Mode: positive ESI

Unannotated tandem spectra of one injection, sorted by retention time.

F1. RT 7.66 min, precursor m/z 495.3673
[97.0987, 46]
[125.0516, 46]
[149.1312, 57]
[183.0908, 46]
[185.0806, 44]
[231.2072, 53]
[301.1252, 47]
[335.1130, 57]
[342.1912, 44]
[379.2591, 48]
[411.2598, 73]
[451.2869, 73]
[451.3245, 83]
[453.3404, 53]
[455.3106, 47]
[455.3566, 46]
[457.3868, 42]
[477.3379, 81]
[492.3356, 68]
[492.4141, 99]
[493.3286, 73]
[495.3659, 1000]

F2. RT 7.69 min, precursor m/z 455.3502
[95.0863, 113]
[109.0998, 108]
[135.1152, 113]
[137.1325, 195]
[147.1188, 110]
[149.1295, 140]
[161.1346, 94]
[177.1627, 113]
[191.1790, 228]
[201.1677, 122]
[203.1369, 117]
[238.1484, 101]
[247.1767, 99]
[323.2415, 108]
[435.3320, 228]
[435.3732, 99]
[436.3280, 103]
[437.3405, 191]
[438.3455, 126]
[452.3188, 124]
[453.3352, 274]
[455.3517, 1000]

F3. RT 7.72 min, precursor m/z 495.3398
[135.1163, 87]
[167.0655, 68]
[193.1253, 52]
[349.1649, 43]
[356.2029, 57]
[374.1915, 43]
[381.3153, 43]
[387.2277, 43]
[413.3873, 46]
[429.3735, 47]
[451.3181, 74]
[452.3170, 45]
[453.2473, 57]
[453.3317, 59]
[457.3444, 47]
[462.3372, 56]
[469.3248, 67]
[477.3373, 64]
[481.3967, 64]
[493.3285, 200]
[493.3782, 88]
[495.3429, 1000]

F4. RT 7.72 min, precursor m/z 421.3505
[81.0672, 516]
[83.0495, 726]
[85.0655, 645]
[97.0824, 597]
[121.1037, 677]
[135.1154, 565]
[163.1541, 774]
[174.0984, 516]
[177.1358, 661]
[187.1492, 548]
[189.1628, 871]
[201.1606, 1000]
[203.1776, 548]
[221.1554, 516]
[267.9617, 565]
[340.2878, 548]
[356.2471, 548]
[405.3665, 629]
[407.4041, 661]
[419.2986, 1000]
[419.3390, 613]
[419.3716, 742]

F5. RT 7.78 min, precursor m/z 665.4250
[184.0741, 162]
[199.0964, 33]
[250.1140, 35]
[335.2333, 38]
[341.2786, 52]
[409.1870, 92]
[461.3591, 41]
[477.3177, 47]
[481.3500, 36]
[507.3865, 32]
[542.4010, 33]
[561.3058, 45]
[621.3608, 42]
[629.4833, 34]
[644.4609, 53]
[661.4670, 68]
[662.3970, 39]
[662.4518, 99]
[663.3448, 46]
[663.4058, 85]
[663.4509, 135]
[665.4240, 1000]

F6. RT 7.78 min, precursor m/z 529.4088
[149.0852, 53]
[163.1489, 55]
[164.0210, 53]
[185.1513, 77]
[233.1847, 55]
[249.1172, 53]
[265.2548, 63]
[295.2253, 63]
[311.1570, 90]
[313.2739, 92]
[323.1466, 55]
[325.2115, 53]
[349.1869, 61]
[391.2766, 53]
[409.9441, 59]
[486.3358, 63]
[497.2629, 61]
[509.3997, 55]
[526.4150, 55]
[527.3260, 83]
[527.3851, 71]
[529.4024, 1000]

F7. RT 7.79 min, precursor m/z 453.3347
[95.0859, 24]
[98.9823, 28]
[109.1044, 20]
[111.1147, 30]
[157.1022, 18]
[173.1334, 22]
[227.1072, 15]
[237.1668, 19]
[247.1683, 26]
[381.3443, 16]
[411.3206, 23]
[419.3560, 22]
[427.3625, 54]
[433.3557, 23]
[435.3205, 16]
[435.3626, 22]
[437.3466, 32]
[438.3507, 16]
[450.3049, 18]
[451.3241, 40]
[451.3998, 16]
[453.3343, 1000]

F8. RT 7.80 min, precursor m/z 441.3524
[95.0834, 18]
[121.0971, 20]
[123.1172, 37]
[197.1311, 20]
[203.1811, 19]
[205.1959, 18]
[227.1821, 17]
[241.1961, 18]
[257.1855, 17]
[259.2053, 19]
[383.3267, 35]
[397.3527, 25]
[406.3241, 31]
[406.3752, 24]
[409.3505, 23]
[423.3239, 46]
[425.3409, 646]
[426.3438, 87]
[427.3637, 23]
[438.3339, 27]
[439.3496, 74]
[441.3537, 1000]

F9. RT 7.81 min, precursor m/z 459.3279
[95.0843, 21]
[109.1004, 37]
[127.0771, 17]
[135.1176, 27]
[149.1333, 22]
[159.0828, 19]
[159.1138, 23]
[163.0710, 17]
[177.1249, 24]
[188.1570, 25]
[210.0657, 17]
[231.1340, 17]
[323.1002, 17]
[415.3514, 22]
[416.0977, 17]
[421.2479, 17]
[439.3236, 20]
[441.2833, 17]
[441.3400, 28]
[457.3178, 42]
[457.3716, 23]
[459.3239, 1000]

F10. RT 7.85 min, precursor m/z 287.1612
[86.9568, 57]
[95.0867, 73]
[138.0269, 61]
[165.1279, 55]
[168.0923, 51]
[173.0420, 70]
[195.0112, 77]
[207.0241, 53]
[225.1012, 97]
[234.1148, 94]
[246.0996, 61]
[253.1590, 59]
[254.0192, 68]
[263.1372, 59]
[267.1504, 94]
[275.1559, 220]
[276.1088, 57]
[276.1536, 1000]
[277.1601, 86]
[283.1631, 59]
[285.1585, 106]
[287.1618, 151]

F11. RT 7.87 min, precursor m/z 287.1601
[129.9686, 93]
[150.0165, 101]
[163.0358, 148]
[170.9749, 140]
[172.0019, 109]
[190.0732, 97]
[196.0627, 148]
[199.0780, 97]
[204.0609, 113]
[207.0729, 132]
[214.0955, 105]
[215.0234, 101]
[222.0947, 125]
[234.1101, 167]
[234.1485, 109]
[266.1892, 97]
[267.1722, 148]
[268.0465, 148]
[276.1546, 1000]
[284.1129, 101]
[285.1282, 97]
[285.2138, 125]

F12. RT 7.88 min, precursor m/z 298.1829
[100.0772, 906]
[111.1145, 750]
[113.9647, 875]
[130.9990, 812]
[131.9307, 937]
[131.9893, 781]
[134.9780, 875]
[147.0708, 937]
[149.1346, 937]
[154.9910, 906]
[157.9747, 781]
[161.1364, 937]
[189.0777, 718]
[206.0975, 812]
[208.9902, 812]
[245.0259, 718]
[253.1848, 812]
[269.0826, 1000]
[274.1301, 969]
[279.1183, 718]
[283.1342, 718]
[286.1689, 937]

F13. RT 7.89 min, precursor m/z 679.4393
[163.0086, 13]
[165.1150, 12]
[184.0768, 41]
[189.1157, 18]
[197.0786, 27]
[199.1192, 12]
[213.1135, 20]
[303.1609, 13]
[423.1996, 34]
[423.3687, 19]
[424.2092, 20]
[441.3769, 13]
[491.3395, 33]
[505.3476, 32]
[506.3748, 19]
[661.4098, 14]
[663.4229, 16]
[676.4230, 17]
[676.5582, 15]
[677.4362, 106]
[677.5220, 16]
[679.4410, 1000]

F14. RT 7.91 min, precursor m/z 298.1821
[93.0683, 329]
[97.1001, 317]
[106.9476, 354]
[111.0748, 256]
[121.0910, 305]
[123.1156, 317]
[128.1084, 280]
[140.0015, 305]
[154.9904, 1000]
[155.9893, 256]
[157.0995, 256]
[161.0731, 390]
[169.1021, 329]
[180.0887, 268]
[193.1125, 366]
[196.0572, 268]
[197.1020, 268]
[201.1339, 280]
[218.0727, 293]
[232.1362, 354]
[266.1515, 268]
[281.2289, 268]

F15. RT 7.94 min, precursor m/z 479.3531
[86.1021, 79]
[97.0662, 104]
[177.0894, 67]
[205.2065, 62]
[207.1034, 72]
[217.1247, 62]
[236.1756, 65]
[268.8124, 62]
[331.3357, 65]
[348.1587, 95]
[357.2033, 99]
[413.2095, 81]
[419.3612, 97]
[438.2565, 65]
[441.3298, 65]
[441.4170, 69]
[451.2577, 72]
[476.3458, 79]
[477.2895, 111]
[477.3399, 526]
[477.3808, 409]
[479.3465, 1000]

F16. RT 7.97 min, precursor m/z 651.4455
[135.0818, 30]
[139.0750, 24]
[223.1335, 25]
[227.1142, 34]
[227.1401, 34]
[249.0533, 32]
[265.2756, 24]
[266.2552, 31]
[305.1515, 36]
[326.3128, 27]
[371.1822, 26]
[395.2108, 37]
[429.2429, 26]
[455.3412, 24]
[483.3835, 29]
[542.4921, 23]
[648.4150, 79]
[648.4557, 50]
[649.1145, 29]
[649.4207, 177]
[649.9086, 51]
[651.4427, 1000]

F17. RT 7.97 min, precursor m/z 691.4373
[123.0782, 17]
[180.1093, 17]
[184.0744, 19]
[209.0772, 63]
[210.0821, 17]
[211.0833, 25]
[227.1199, 35]
[265.1664, 19]
[282.2875, 19]
[373.2278, 24]
[381.2350, 17]
[415.2137, 21]
[435.2036, 30]
[436.1985, 18]
[481.3561, 18]
[503.3287, 54]
[505.3405, 38]
[688.4201, 20]
[688.4932, 23]
[689.4559, 119]
[689.4990, 69]
[691.4422, 1000]

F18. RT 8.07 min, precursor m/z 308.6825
[107.0838, 142]
[108.0896, 108]
[113.9636, 114]
[125.0561, 123]
[131.9721, 293]
[139.9904, 145]
[149.9869, 108]
[154.9934, 139]
[171.9766, 343]
[173.1328, 170]
[178.0703, 154]
[187.0829, 108]
[214.1024, 441]
[265.1502, 235]
[273.2064, 151]
[275.1844, 114]
[277.1666, 157]
[288.1725, 198]
[297.1754, 1000]
[297.6781, 617]
[298.1838, 157]
[298.7017, 123]

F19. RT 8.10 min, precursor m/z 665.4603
[125.0960, 25]
[184.0672, 15]
[204.0480, 13]
[211.1166, 10]
[249.1182, 10]
[257.2511, 11]
[353.2089, 13]
[371.2445, 12]
[388.2433, 15]
[397.3344, 10]
[409.2155, 69]
[410.2173, 15]
[455.3739, 11]
[477.3387, 24]
[478.3259, 12]
[478.3621, 11]
[505.3540, 25]
[509.6090, 11]
[630.5402, 12]
[662.3929, 12]
[663.4532, 63]
[665.4582, 1000]

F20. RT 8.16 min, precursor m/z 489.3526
[93.0675, 34]
[113.0591, 33]
[183.0926, 46]
[193.1234, 69]
[211.1483, 33]
[223.2063, 33]
[233.1170, 409]
[234.1220, 59]
[235.1335, 88]
[251.1145, 40]
[265.2912, 37]
[267.2240, 42]
[339.1998, 40]
[359.3040, 42]
[379.1877, 42]
[392.7437, 33]
[412.2377, 33]
[429.3032, 61]
[431.9453, 49]
[475.4244, 33]
[487.3759, 109]
[489.3531, 1000]

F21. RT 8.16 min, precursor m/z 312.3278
[94.0712, 73]
[113.9628, 64]
[115.9783, 51]
[119.0626, 46]
[121.0991, 48]
[130.1170, 48]
[137.0508, 48]
[143.1046, 55]
[149.0588, 48]
[150.1041, 59]
[153.0925, 44]
[177.1735, 53]
[183.0679, 62]
[218.8715, 44]
[229.1559, 44]
[244.1222, 55]
[248.8774, 55]
[258.1685, 112]
[272.1394, 48]
[280.1688, 62]
[287.0909, 59]
[312.3279, 1000]

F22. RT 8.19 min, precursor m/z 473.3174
[85.0614, 95]
[93.0665, 75]
[135.0386, 72]
[147.1174, 152]
[169.0866, 106]
[197.1216, 72]
[249.0664, 686]
[250.0730, 134]
[273.1797, 70]
[305.0883, 88]
[305.1273, 487]
[306.1330, 201]
[361.1919, 1000]
[362.2007, 330]
[363.2214, 85]
[417.2594, 737]
[418.2407, 88]
[431.2915, 85]
[435.3927, 75]
[470.3712, 72]
[471.3665, 88]
[473.3221, 843]

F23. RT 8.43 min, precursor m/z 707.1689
[188.9102, 93]
[224.0674, 107]
[231.0329, 91]
[281.0472, 99]
[282.0478, 93]
[285.0105, 93]
[298.0810, 126]
[299.0595, 102]
[357.0829, 157]
[360.0310, 151]
[373.1025, 102]
[413.3729, 93]
[427.3469, 159]
[447.1213, 96]
[479.2613, 99]
[664.4926, 118]
[685.5389, 113]
[703.4681, 126]
[704.4918, 190]
[705.3582, 157]
[705.4714, 267]
[707.1677, 1000]

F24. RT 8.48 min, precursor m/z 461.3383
[95.0854, 75]
[111.1224, 75]
[123.1147, 92]
[145.0990, 139]
[151.0757, 78]
[173.0967, 87]
[176.9999, 81]
[189.1696, 104]
[205.0876, 75]
[251.0212, 81]
[256.1263, 101]
[277.0818, 75]
[291.1131, 121]
[381.3499, 75]
[425.3539, 84]
[441.3642, 101]
[443.3192, 127]
[458.3278, 78]
[458.3925, 87]
[459.2986, 104]
[459.3323, 159]
[461.3383, 1000]

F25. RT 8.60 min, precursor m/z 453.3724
[123.1176, 92]
[128.0702, 71]
[137.0571, 65]
[271.9861, 65]
[286.1934, 71]
[295.1844, 65]
[299.1622, 62]
[309.2312, 59]
[314.0684, 71]
[319.2589, 71]
[349.1238, 80]
[369.2803, 59]
[390.1673, 68]
[408.1667, 53]
[415.3703, 68]
[421.4377, 68]
[427.3708, 59]
[433.3770, 68]
[435.3877, 151]
[436.3910, 56]
[437.4104, 101]
[453.3752, 1000]

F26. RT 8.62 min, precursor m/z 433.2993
[81.0679, 149]
[98.9690, 91]
[98.9841, 441]
[107.9669, 152]
[127.1480, 82]
[149.1299, 137]
[151.0296, 100]
[164.9845, 143]
[179.0048, 128]
[182.9948, 128]
[195.9984, 137]
[197.0749, 119]
[211.9928, 115]
[213.0083, 109]
[217.8703, 131]
[270.0070, 91]
[270.1033, 79]
[282.1013, 188]
[377.3999, 88]
[413.3829, 100]
[430.3791, 100]
[433.2964, 1000]

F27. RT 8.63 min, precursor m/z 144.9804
[85.0767, 12]
[98.0529, 14]
[121.9649, 1000]
[123.8579, 10]
[123.9666, 73]
[131.9611, 354]
[135.9671, 14]
[144.9821, 301]

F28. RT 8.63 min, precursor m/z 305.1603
[80.9466, 43]
[85.1002, 39]
[98.0659, 36]
[107.9576, 42]
[141.9790, 26]
[149.0551, 25]
[163.1432, 29]
[191.0264, 42]
[209.1501, 37]
[239.1786, 43]
[251.1642, 22]
[263.0245, 53]
[269.0981, 24]
[281.1704, 39]
[283.1692, 33]
[285.2019, 32]
[290.0710, 47]
[292.1884, 32]
[303.1415, 130]
[305.1573, 1000]

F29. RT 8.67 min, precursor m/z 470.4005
[123.1129, 40]
[125.0649, 42]
[133.1023, 42]
[135.0788, 40]
[136.1225, 51]
[149.1001, 46]
[157.1127, 52]
[171.1181, 70]
[203.1437, 52]
[213.1595, 49]
[217.1589, 79]
[229.1641, 94]
[243.1766, 38]
[268.2338, 39]
[353.3219, 51]
[357.3143, 89]
[393.3514, 68]
[411.3602, 143]
[412.3635, 52]
[429.3746, 1000]
[430.3747, 331]
[431.3801, 76]

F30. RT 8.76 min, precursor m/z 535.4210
[98.9885, 80]
[101.0696, 1000]
[145.1019, 103]
[171.1144, 70]
[172.0612, 77]
[173.0744, 74]
[190.0884, 70]
[191.1040, 80]
[198.9083, 77]
[249.0580, 74]
[253.1775, 70]
[279.2480, 125]
[282.2820, 103]
[288.1645, 90]
[298.2215, 122]
[321.2168, 77]
[326.9306, 93]
[371.1263, 93]
[526.2712, 70]
[532.4681, 80]
[533.3489, 80]
[533.4337, 163]
